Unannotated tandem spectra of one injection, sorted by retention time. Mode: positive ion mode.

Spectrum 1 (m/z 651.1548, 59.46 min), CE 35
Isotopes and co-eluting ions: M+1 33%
271.027: 100; 313.178: 1; 403.224: 2; 433.065: 5; 475.176: 3; 519.092: 68; 565.178: 6

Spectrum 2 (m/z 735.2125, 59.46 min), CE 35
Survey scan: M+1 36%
271.062: 100; 272.106: 36; 313.090: 2; 367.154: 2; 487.146: 9; 488.259: 4; 501.187: 1; 519.112: 34; 520.175: 18; 649.045: 1; 717.460: 1

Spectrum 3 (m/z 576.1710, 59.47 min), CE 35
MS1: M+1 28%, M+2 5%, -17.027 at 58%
187.019: 2; 192.005: 2; 240.145: 2; 255.293: 2; 271.242: 2; 278.203: 2; 309.343: 2; 314.221: 2; 336.837: 2; 338.676: 3; 354.207: 2; 375.090: 2; 394.434: 10; 395.054: 100; 424.099: 4; 438.273: 5; 439.070: 3; 470.362: 2; 483.152: 2; 494.239: 4; 515.357: 2; 525.105: 2; 531.174: 3; 546.465: 2; 557.307: 12; 558.357: 10; 566.827: 3; 568.742: 2

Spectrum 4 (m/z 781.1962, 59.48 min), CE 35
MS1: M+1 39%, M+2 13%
245.061: 2; 271.124: 69; 313.158: 3; 367.136: 1; 401.240: 3; 433.047: 7; 475.146: 3; 501.066: 2; 511.323: 1; 515.137: 1; 519.158: 100; 533.211: 5; 561.311: 1; 648.973: 1; 695.246: 3; 718.318: 1; 737.374: 1; 762.289: 3; 763.264: 3

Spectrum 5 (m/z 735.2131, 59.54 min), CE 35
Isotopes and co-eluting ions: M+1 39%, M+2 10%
271.079: 100; 313.111: 2; 367.181: 1; 487.213: 7; 519.109: 33

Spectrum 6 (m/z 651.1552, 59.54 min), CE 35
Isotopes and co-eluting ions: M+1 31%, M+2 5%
271.065: 100; 403.311: 2; 433.067: 4; 475.161: 3; 501.213: 1; 519.093: 59; 565.106: 5; 632.321: 1; 633.234: 1

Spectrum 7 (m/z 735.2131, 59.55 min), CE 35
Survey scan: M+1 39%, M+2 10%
271.018: 100; 272.061: 52; 313.152: 1; 314.226: 1; 487.161: 5; 488.221: 6; 501.213: 1; 519.002: 25; 520.148: 28; 718.166: 2

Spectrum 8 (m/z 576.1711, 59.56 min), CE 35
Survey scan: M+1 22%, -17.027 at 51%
266.927: 2; 276.891: 3; 291.078: 2; 297.157: 2; 311.164: 2; 316.040: 3; 339.153: 1; 381.112: 2; 394.885: 100; 398.084: 3; 422.288: 2; 438.280: 4; 439.447: 4; 455.100: 3; 472.130: 3; 473.575: 3; 489.496: 1; 494.143: 2; 495.449: 3; 512.760: 2; 517.265: 2; 539.378: 3; 543.235: 3; 543.990: 2; 547.262: 3; 557.687: 21; 558.410: 13; 563.903: 1

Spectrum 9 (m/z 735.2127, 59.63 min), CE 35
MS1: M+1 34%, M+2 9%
271.060: 100; 313.157: 2; 469.318: 1; 487.159: 5; 519.081: 33; 717.358: 1

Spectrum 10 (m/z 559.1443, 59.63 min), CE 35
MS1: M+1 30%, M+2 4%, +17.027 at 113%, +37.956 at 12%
219.132: 13; 231.063: 18; 240.932: 11; 283.172: 17; 301.166: 16; 307.112: 11; 311.250: 17; 327.299: 19; 379.255: 14; 383.270: 12; 395.135: 21; 397.282: 23; 412.493: 13; 413.160: 12; 428.999: 19; 458.288: 11; 471.174: 12; 476.988: 27; 487.462: 12; 498.273: 27; 499.448: 17; 505.092: 13; 513.418: 14; 531.299: 31; 540.247: 23; 541.248: 100; 550.141: 26; 551.483: 11

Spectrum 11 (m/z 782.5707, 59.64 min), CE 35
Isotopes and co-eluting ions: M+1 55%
225.065: 6; 271.142: 79; 272.136: 28; 305.294: 8; 314.115: 7; 387.129: 12; 433.978: 6; 469.913: 8; 474.989: 13; 476.161: 8; 502.364: 28; 519.152: 83; 520.214: 100; 522.901: 6; 534.095: 7; 540.695: 12; 558.411: 9; 585.059: 9; 617.153: 7; 678.354: 7; 696.307: 9; 705.403: 8; 706.422: 10; 730.748: 11; 738.576: 12; 750.261: 7; 764.415: 16; 765.781: 12

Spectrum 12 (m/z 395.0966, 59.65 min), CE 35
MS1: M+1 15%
118.929: 4; 127.058: 3; 146.906: 100; 165.053: 4; 212.950: 2; 231.032: 16; 255.084: 2; 265.329: 2; 273.001: 3; 291.142: 8; 376.269: 3; 377.129: 17

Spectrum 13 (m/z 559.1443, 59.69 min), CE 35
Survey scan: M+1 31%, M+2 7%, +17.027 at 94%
213.002: 8; 230.996: 22; 253.139: 20; 267.106: 19; 311.183: 11; 323.114: 8; 325.165: 12; 333.372: 14; 353.345: 21; 367.073: 12; 371.314: 13; 395.050: 22; 411.099: 12; 425.298: 9; 470.736: 11; 476.779: 9; 480.193: 9; 493.912: 22; 504.999: 24; 505.609: 9; 515.035: 18; 522.920: 15; 527.201: 15; 528.296: 22; 531.372: 22; 540.293: 45; 541.270: 100; 544.364: 14

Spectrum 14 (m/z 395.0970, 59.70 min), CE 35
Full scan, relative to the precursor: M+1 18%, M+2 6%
118.923: 2; 127.055: 6; 146.975: 100; 165.053: 5; 186.932: 2; 212.960: 4; 231.055: 20; 255.040: 1; 273.068: 6; 291.105: 10; 309.159: 1; 335.154: 2; 351.385: 1; 359.147: 2; 377.225: 14

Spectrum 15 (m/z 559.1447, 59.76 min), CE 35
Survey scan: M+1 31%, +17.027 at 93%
214.857: 10; 222.830: 14; 227.102: 14; 229.200: 12; 239.098: 11; 271.203: 16; 292.929: 23; 311.265: 18; 315.045: 10; 325.836: 14; 329.136: 13; 390.790: 13; 394.995: 53; 413.188: 11; 416.350: 13; 425.293: 12; 448.418: 15; 469.466: 17; 478.065: 18; 479.573: 10; 498.738: 11; 501.210: 21; 515.461: 14; 522.844: 12; 531.527: 24; 537.963: 19; 540.292: 31; 541.231: 100

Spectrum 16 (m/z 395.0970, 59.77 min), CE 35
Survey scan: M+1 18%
118.923: 5; 127.035: 6; 128.863: 1; 147.043: 100; 165.047: 5; 187.036: 1; 213.005: 5; 231.066: 30; 255.123: 2; 273.086: 6; 291.189: 8; 299.134: 1; 335.166: 1; 359.156: 1; 377.178: 14

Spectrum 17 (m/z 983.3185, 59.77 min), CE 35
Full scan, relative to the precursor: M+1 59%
313.152: 7; 321.243: 5; 348.733: 9; 355.075: 6; 367.197: 18; 379.364: 4; 384.978: 21; 403.090: 12; 433.043: 6; 480.134: 5; 519.165: 100; 543.251: 15; 553.348: 8; 571.130: 3; 589.362: 12; 614.987: 11; 651.501: 6; 717.343: 10; 735.337: 76; 771.297: 3; 783.387: 3; 801.099: 5; 819.399: 22; 820.536: 3; 821.468: 7; 923.114: 5; 946.978: 10; 965.116: 23

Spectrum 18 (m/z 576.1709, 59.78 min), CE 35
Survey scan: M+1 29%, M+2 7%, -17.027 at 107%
185.896: 10; 219.125: 8; 228.946: 8; 237.226: 8; 295.353: 9; 307.022: 9; 332.225: 9; 371.149: 8; 377.254: 7; 394.790: 21; 396.061: 100; 404.981: 10; 414.272: 13; 436.396: 7; 484.838: 25; 503.376: 9; 513.302: 11; 517.357: 11; 533.487: 26; 534.508: 19; 540.392: 28; 541.219: 18; 542.008: 11; 545.267: 14; 558.006: 19; 559.365: 40; 560.251: 12; 561.261: 9

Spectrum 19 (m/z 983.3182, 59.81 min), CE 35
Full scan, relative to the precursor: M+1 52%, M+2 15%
312.990: 6; 321.229: 3; 349.181: 7; 367.128: 3; 385.158: 18; 403.359: 5; 409.271: 5; 433.120: 4; 519.047: 100; 542.973: 5; 549.243: 4; 561.149: 10; 571.044: 7; 597.518: 5; 615.244: 7; 633.149: 5; 717.224: 7; 735.300: 65; 759.352: 11; 777.325: 4; 778.861: 4; 801.402: 4; 819.370: 3; 827.286: 3; 939.460: 4; 947.354: 3; 964.607: 8; 965.352: 21

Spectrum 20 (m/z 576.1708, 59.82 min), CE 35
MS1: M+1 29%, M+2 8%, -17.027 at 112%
203.117: 15; 265.281: 9; 301.239: 7; 309.253: 12; 312.125: 7; 348.048: 7; 375.356: 15; 394.993: 18; 395.975: 55; 409.135: 9; 418.454: 9; 425.390: 11; 445.027: 7; 468.148: 6; 472.811: 8; 483.953: 10; 486.366: 7; 488.956: 12; 490.665: 11; 512.982: 8; 515.208: 6; 526.367: 7; 534.780: 7; 540.205: 12; 541.363: 7; 558.479: 68; 559.484: 100; 567.764: 7

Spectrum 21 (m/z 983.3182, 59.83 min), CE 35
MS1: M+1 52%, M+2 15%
313.147: 24; 321.112: 7; 349.313: 8; 367.103: 13; 385.048: 19; 386.158: 21; 403.199: 18; 404.211: 8; 519.304: 68; 520.226: 71; 535.262: 7; 571.215: 13; 598.006: 7; 604.231: 7; 631.112: 8; 683.846: 11; 716.930: 9; 718.203: 11; 735.448: 39; 736.247: 100; 804.359: 14; 820.123: 10; 821.496: 9; 822.455: 84; 828.273: 11; 875.639: 13; 948.244: 24; 965.870: 84

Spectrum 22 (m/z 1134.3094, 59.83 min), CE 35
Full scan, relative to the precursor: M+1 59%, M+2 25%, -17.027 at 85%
464.344: 63; 481.470: 55; 576.082: 66; 633.286: 100; 637.135: 45; 649.132: 32; 879.377: 52; 899.073: 45; 916.972: 82; 949.929: 34; 956.338: 90; 972.574: 43; 1000.850: 75; 1072.135: 95; 1086.351: 31; 1115.590: 88

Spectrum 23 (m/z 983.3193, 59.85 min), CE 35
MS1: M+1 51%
287.180: 3; 313.058: 15; 349.169: 10; 355.254: 2; 367.107: 10; 385.241: 4; 403.267: 5; 447.000: 2; 519.090: 100; 519.764: 2; 531.243: 3; 543.090: 5; 553.293: 2; 571.301: 11; 615.500: 5; 633.072: 2; 651.153: 3; 675.103: 3; 717.263: 6; 735.192: 59; 741.321: 5; 759.202: 8; 761.363: 3; 801.438: 2; 819.097: 10; 836.263: 3; 965.142: 19; 965.759: 2

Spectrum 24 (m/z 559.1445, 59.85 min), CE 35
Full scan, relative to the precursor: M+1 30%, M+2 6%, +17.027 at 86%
253.007: 22; 319.911: 20; 339.383: 44; 345.056: 29; 353.359: 24; 367.248: 39; 395.261: 42; 443.187: 33; 449.162: 26; 452.225: 28; 456.176: 34; 461.346: 57; 478.826: 100; 484.277: 58; 485.169: 23; 489.196: 32; 511.534: 28; 513.395: 20; 514.148: 28; 515.442: 75; 524.508: 21; 528.288: 25; 532.527: 23; 537.835: 39; 538.564: 28; 541.350: 82; 542.298: 92; 543.150: 67

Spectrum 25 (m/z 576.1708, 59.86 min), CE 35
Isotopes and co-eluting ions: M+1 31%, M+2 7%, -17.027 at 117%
175.066: 32; 178.098: 11; 265.091: 14; 309.098: 22; 319.101: 13; 323.302: 14; 341.158: 13; 356.195: 18; 359.318: 10; 367.063: 15; 394.207: 11; 395.298: 55; 396.024: 31; 401.200: 10; 444.529: 14; 445.311: 19; 472.724: 13; 489.188: 11; 496.006: 15; 519.279: 17; 530.432: 13; 533.368: 13; 540.951: 15; 542.203: 10; 558.308: 28; 559.389: 100; 565.054: 14; 567.414: 11

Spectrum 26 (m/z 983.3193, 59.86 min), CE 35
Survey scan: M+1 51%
272.263: 12; 313.949: 12; 385.202: 18; 403.093: 31; 404.141: 9; 476.176: 8; 519.008: 64; 520.118: 51; 544.205: 13; 554.149: 11; 572.151: 10; 603.324: 7; 604.768: 8; 615.260: 9; 652.230: 11; 683.521: 13; 715.511: 11; 735.264: 37; 736.137: 100; 759.167: 14; 802.056: 9; 804.537: 15; 822.442: 69; 898.001: 6; 940.153: 9; 948.699: 15; 966.031: 57; 966.722: 19

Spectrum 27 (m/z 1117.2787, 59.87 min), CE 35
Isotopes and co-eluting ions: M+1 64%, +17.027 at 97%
461.246: 50; 506.440: 20; 587.357: 35; 617.534: 19; 693.138: 24; 770.937: 37; 818.135: 48; 824.150: 31; 1024.273: 100; 1098.312: 32; 1099.543: 52

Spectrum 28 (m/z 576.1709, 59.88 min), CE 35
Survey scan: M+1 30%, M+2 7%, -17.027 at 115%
175.145: 2; 198.883: 1; 201.254: 2; 230.744: 2; 245.049: 1; 255.101: 3; 309.349: 1; 358.972: 5; 376.790: 2; 382.272: 1; 393.270: 2; 394.935: 100; 402.450: 1; 438.179: 1; 439.434: 3; 442.986: 2; 487.451: 1; 517.046: 2; 532.261: 3; 537.321: 1; 541.081: 1; 542.619: 2; 544.753: 3; 557.587: 20; 558.436: 54; 559.204: 7; 559.937: 2

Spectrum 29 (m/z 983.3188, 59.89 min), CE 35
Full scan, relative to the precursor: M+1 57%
271.904: 7; 282.996: 10; 313.213: 17; 349.284: 12; 350.125: 15; 367.319: 19; 385.263: 12; 403.191: 16; 409.433: 8; 433.199: 9; 501.176: 7; 519.107: 100; 520.171: 31; 550.275: 6; 572.315: 13; 634.174: 11; 717.600: 10; 735.634: 44; 736.346: 40; 759.909: 6; 798.261: 8; 820.167: 16; 822.432: 100; 846.436: 7; 864.416: 7; 947.647: 9; 948.919: 6; 966.278: 34

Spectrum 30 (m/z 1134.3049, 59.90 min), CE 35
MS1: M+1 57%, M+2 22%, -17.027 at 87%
607.072: 50; 727.295: 72; 953.569: 58; 986.616: 33; 1116.400: 100

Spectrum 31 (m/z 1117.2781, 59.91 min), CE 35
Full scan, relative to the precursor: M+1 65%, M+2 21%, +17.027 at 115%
435.477: 51; 474.844: 33; 503.355: 72; 616.940: 28; 648.550: 88; 704.194: 62; 753.100: 30; 857.564: 26; 961.275: 64; 1037.034: 23; 1066.372: 42; 1069.343: 100; 1080.747: 40

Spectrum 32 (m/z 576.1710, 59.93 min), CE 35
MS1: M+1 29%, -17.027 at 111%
190.801: 2; 230.819: 5; 255.112: 4; 280.951: 2; 297.209: 2; 302.777: 2; 358.922: 9; 394.314: 20; 395.061: 100; 411.251: 6; 414.502: 3; 425.299: 2; 427.320: 2; 443.248: 3; 453.482: 2; 487.323: 4; 490.318: 3; 516.280: 2; 522.748: 2; 532.757: 3; 538.992: 2; 539.959: 3; 541.298: 6; 556.187: 2; 556.857: 2; 557.793: 13; 558.581: 90; 559.491: 6

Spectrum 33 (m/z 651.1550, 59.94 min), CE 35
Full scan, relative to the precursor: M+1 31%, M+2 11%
271.028: 100; 313.144: 1; 403.107: 2; 433.132: 5; 475.065: 4; 501.215: 2; 503.321: 1; 519.097: 58; 521.166: 12; 522.189: 2; 564.965: 5; 575.327: 3; 607.013: 1; 632.299: 2; 633.169: 2

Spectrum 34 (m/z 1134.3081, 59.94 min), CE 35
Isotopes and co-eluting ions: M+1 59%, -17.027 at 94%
401.207: 35; 631.502: 58; 632.140: 33; 633.998: 56; 745.325: 19; 754.603: 19; 801.910: 27; 824.280: 49; 850.582: 21; 886.061: 27; 935.682: 33; 936.489: 44; 952.791: 88; 971.510: 33; 972.646: 37; 1115.307: 100

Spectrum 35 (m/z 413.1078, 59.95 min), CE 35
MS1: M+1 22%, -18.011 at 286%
131.118: 5; 137.083: 8; 147.049: 8; 175.142: 9; 225.240: 11; 233.081: 9; 257.985: 9; 270.958: 8; 283.337: 12; 284.064: 7; 301.273: 21; 304.997: 10; 310.339: 8; 311.192: 11; 312.124: 11; 314.894: 5; 317.331: 5; 327.381: 11; 337.033: 7; 339.399: 13; 341.054: 5; 353.168: 13; 355.084: 10; 371.228: 12; 382.321: 10; 390.166: 10; 394.379: 78; 395.349: 100

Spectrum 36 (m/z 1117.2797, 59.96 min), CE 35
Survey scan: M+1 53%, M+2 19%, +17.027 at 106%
340.992: 41; 373.318: 21; 567.217: 31; 617.303: 100; 705.046: 79; 850.531: 56; 918.969: 35; 920.020: 98; 954.448: 31; 955.828: 71; 987.649: 46; 1037.668: 52; 1084.623: 72; 1098.653: 85

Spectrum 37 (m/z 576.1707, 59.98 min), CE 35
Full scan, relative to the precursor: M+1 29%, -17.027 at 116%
175.189: 3; 229.219: 2; 230.867: 5; 263.158: 3; 279.228: 2; 282.966: 2; 287.336: 2; 309.247: 2; 319.364: 2; 350.971: 2; 359.075: 4; 377.083: 3; 385.855: 1; 394.212: 13; 394.991: 100; 396.987: 3; 407.066: 5; 438.239: 1; 510.073: 2; 522.815: 2; 532.212: 2; 540.432: 2; 545.322: 5; 557.342: 15; 558.472: 66; 559.439: 4; 560.197: 2; 567.468: 2

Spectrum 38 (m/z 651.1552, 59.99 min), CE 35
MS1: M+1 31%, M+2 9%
271.021: 100; 313.208: 1; 403.079: 3; 433.112: 5; 475.143: 3; 501.235: 2; 519.062: 64; 521.187: 10; 522.346: 2; 565.085: 6; 575.324: 2; 607.107: 1; 632.308: 3; 633.134: 2

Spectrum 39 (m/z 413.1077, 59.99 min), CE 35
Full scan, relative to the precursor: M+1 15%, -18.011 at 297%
157.929: 7; 178.063: 7; 225.239: 7; 250.973: 5; 257.239: 5; 271.168: 14; 283.267: 8; 287.160: 7; 301.138: 20; 313.033: 4; 314.147: 8; 318.219: 6; 320.177: 4; 322.214: 4; 325.278: 4; 339.227: 14; 345.021: 12; 350.283: 4; 351.397: 4; 352.357: 4; 353.015: 10; 357.436: 6; 381.253: 6; 384.662: 15; 394.344: 49; 395.265: 100; 403.679: 8; 404.411: 8

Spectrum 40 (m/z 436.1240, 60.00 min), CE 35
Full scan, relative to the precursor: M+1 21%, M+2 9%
125.941: 13; 147.049: 10; 149.914: 3; 167.973: 9; 169.041: 3; 186.104: 12; 210.045: 1; 212.999: 2; 228.143: 14; 229.963: 2; 254.069: 4; 272.167: 100; 290.068: 16; 291.205: 2; 350.186: 5; 359.034: 5; 377.144: 1; 418.027: 5

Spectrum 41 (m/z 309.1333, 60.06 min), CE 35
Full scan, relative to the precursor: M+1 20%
119.016: 3; 126.917: 1; 145.053: 2; 146.882: 2; 157.184: 1; 171.060: 1; 175.094: 2; 183.176: 1; 185.125: 2; 197.084: 2; 199.149: 5; 201.111: 2; 203.158: 30; 211.119: 2; 213.050: 100; 215.096: 1; 217.145: 8; 227.108: 5; 229.163: 6; 245.124: 5; 255.144: 3; 263.124: 6; 273.093: 5; 290.360: 2; 291.239: 5

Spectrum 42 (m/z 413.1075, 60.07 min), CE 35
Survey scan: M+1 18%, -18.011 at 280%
174.156: 4; 195.028: 5; 226.209: 5; 227.123: 5; 273.014: 4; 278.212: 7; 301.010: 15; 309.172: 5; 310.713: 12; 312.351: 10; 323.001: 7; 326.319: 5; 336.868: 4; 339.257: 6; 340.061: 5; 340.921: 14; 345.041: 9; 352.328: 5; 353.138: 5; 354.308: 4; 367.998: 5; 371.241: 6; 377.464: 18; 381.219: 4; 385.384: 5; 394.314: 41; 395.239: 100; 404.275: 9

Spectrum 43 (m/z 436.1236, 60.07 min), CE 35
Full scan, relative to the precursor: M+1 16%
126.076: 9; 147.021: 13; 150.049: 3; 156.120: 1; 168.077: 7; 169.075: 3; 186.046: 11; 210.143: 1; 213.001: 1; 228.170: 16; 229.964: 1; 254.077: 4; 272.141: 100; 290.054: 17; 291.215: 2; 335.219: 1; 350.242: 5; 359.139: 6; 374.206: 1; 391.741: 2; 417.251: 2; 418.256: 5

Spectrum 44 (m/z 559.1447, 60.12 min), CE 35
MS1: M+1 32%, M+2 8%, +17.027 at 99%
223.241: 10; 230.941: 11; 293.163: 15; 301.106: 8; 331.267: 8; 339.284: 8; 367.311: 9; 371.180: 13; 394.979: 17; 397.341: 10; 406.493: 10; 421.287: 12; 425.256: 12; 430.277: 9; 451.064: 11; 467.551: 8; 468.221: 13; 469.326: 16; 477.494: 19; 492.949: 15; 499.273: 17; 514.086: 12; 515.284: 8; 523.351: 20; 525.206: 8; 526.256: 10; 539.983: 10; 541.319: 100

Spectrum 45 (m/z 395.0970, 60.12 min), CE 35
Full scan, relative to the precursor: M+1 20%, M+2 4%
119.061: 6; 126.960: 6; 146.954: 100; 165.120: 5; 187.134: 2; 213.010: 4; 231.082: 20; 255.237: 3; 273.136: 4; 291.253: 7; 359.232: 1; 367.272: 1; 376.243: 2; 377.278: 16

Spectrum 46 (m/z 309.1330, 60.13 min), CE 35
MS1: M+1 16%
119.072: 4; 145.103: 2; 147.097: 1; 157.011: 1; 169.087: 1; 171.107: 1; 175.115: 1; 183.140: 1; 185.154: 3; 197.098: 2; 199.152: 6; 201.115: 2; 203.069: 34; 211.195: 2; 213.071: 100; 214.939: 2; 217.128: 6; 227.070: 4; 229.178: 5; 245.097: 5; 255.130: 4; 263.099: 7; 273.154: 6; 291.251: 4

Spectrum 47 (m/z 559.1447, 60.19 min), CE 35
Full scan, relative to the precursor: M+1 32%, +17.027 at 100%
237.078: 11; 289.195: 9; 291.212: 7; 311.176: 28; 339.030: 9; 340.039: 8; 350.693: 16; 385.151: 6; 393.201: 16; 422.430: 10; 426.364: 21; 434.170: 9; 455.082: 18; 459.176: 16; 468.961: 12; 476.094: 14; 477.259: 42; 485.023: 10; 498.262: 10; 513.474: 15; 515.421: 9; 522.310: 26; 523.548: 11; 524.672: 10; 529.164: 7; 532.918: 16; 541.151: 100; 542.338: 8

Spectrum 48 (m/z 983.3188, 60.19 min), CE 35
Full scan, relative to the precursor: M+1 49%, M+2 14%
295.011: 1; 313.020: 6; 367.109: 1; 385.102: 4; 403.197: 3; 433.164: 9; 465.240: 1; 472.998: 1; 475.238: 2; 519.130: 100; 523.236: 2; 553.180: 3; 561.398: 2; 571.290: 3; 597.397: 1; 615.443: 1; 659.265: 1; 660.805: 2; 675.267: 2; 697.169: 2; 717.188: 3; 735.144: 27; 787.074: 1; 819.118: 3; 886.875: 1; 911.476: 3; 938.706: 1; 965.109: 4

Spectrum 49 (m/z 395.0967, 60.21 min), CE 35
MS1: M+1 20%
119.006: 4; 126.940: 7; 146.990: 100; 165.029: 3; 213.032: 2; 231.072: 17; 273.025: 4; 291.083: 11; 335.220: 1; 376.459: 6; 377.308: 19

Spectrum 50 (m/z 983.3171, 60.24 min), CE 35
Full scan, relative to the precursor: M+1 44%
313.090: 3; 349.118: 3; 355.402: 2; 366.910: 1; 385.110: 2; 403.257: 3; 433.027: 4; 447.269: 1; 501.247: 1; 519.199: 100; 560.893: 2; 571.151: 2; 589.300: 2; 615.116: 3; 633.228: 1; 651.193: 3; 712.991: 1; 717.292: 2; 735.226: 24; 801.164: 2; 819.164: 5; 837.424: 1; 947.077: 1; 965.104: 4

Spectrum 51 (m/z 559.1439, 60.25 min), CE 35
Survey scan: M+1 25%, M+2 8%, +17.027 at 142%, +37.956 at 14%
263.071: 4; 295.264: 5; 296.956: 3; 308.272: 3; 311.055: 10; 329.248: 7; 347.270: 5; 353.302: 3; 395.006: 8; 413.307: 4; 425.279: 4; 446.050: 8; 455.375: 6; 469.174: 9; 477.223: 100; 477.860: 12; 478.483: 8; 497.701: 4; 498.503: 5; 512.480: 5; 515.250: 9; 523.513: 12; 539.907: 8; 540.510: 20; 541.422: 30; 542.275: 3; 543.422: 5; 549.086: 5

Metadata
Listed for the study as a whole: Petroselinum crispum, blank sample
Instrument: LTQ-FT (Thermo Fisher Scientific)
Run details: treatment: greenhouse grown, 34S labeled; organism: Petroselinum crispum; tissue: shoot; cultivar: Paramount
Study: LC-MS analysis of parsley
